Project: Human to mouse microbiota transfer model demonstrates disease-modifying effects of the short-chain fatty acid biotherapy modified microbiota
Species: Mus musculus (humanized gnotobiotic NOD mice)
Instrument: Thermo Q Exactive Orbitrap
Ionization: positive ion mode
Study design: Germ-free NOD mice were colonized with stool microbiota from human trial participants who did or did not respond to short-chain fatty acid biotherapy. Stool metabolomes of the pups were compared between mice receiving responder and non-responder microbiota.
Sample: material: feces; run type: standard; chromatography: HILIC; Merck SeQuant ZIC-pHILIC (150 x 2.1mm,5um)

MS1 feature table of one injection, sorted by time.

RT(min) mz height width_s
18.22 368.8418 2.1e5 131
18.22 312.8825 8.5e4 28
18.23 143.0111 1.3e5 57
18.23 299.7129 9.1e4 18
18.23 252.9165 9.1e4 68
18.25 359.7352 9.8e4 61
18.25 280.8870 9.1e4 47
18.25 113.0711 8.7e4 70
18.27 212.1122 1.9e5 15
18.27 365.2064 7.6e4 18
18.28 277.1805 2.5e5 270
18.28 428.7970 7.5e4 13
18.30 290.9055 9.5e4 41
18.30 362.2412 9.0e4 28
18.30 456.8046 7.8e4 13
18.31 418.8492 8.2e4 16
18.31 212.1756 7.7e4 15
18.33 412.8263 7.9e4 9
18.35 100.1120 2.6e5 67
18.38 212.0790 1.7e5 11
18.38 340.2039 1.7e5 20
18.38 212.1340 1.3e5 14
18.38 212.0681 1.3e5 6
18.38 340.8046 1.2e5 9
18.40 410.8251 1.2e5 21
18.43 476.7973 1.1e5 14
18.43 340.1758 8.7e4 7
18.44 576.7460 9.7e4 24
18.44 259.1672 8.5e4 14
18.44 127.0868 7.4e4 53
18.46 454.8143 8.1e4 18
18.51 340.3282 1.9e5 20
18.51 227.1526 1.0e5 11
18.51 160.1811 9.2e4 24
18.52 270.8854 2.8e5 27
18.52 203.1073 1.6e5 36
18.52 310.8773 1.5e5 25
18.52 470.7811 9.0e4 28
18.52 404.8091 7.9e4 14
18.54 195.0660 8.7e4 62
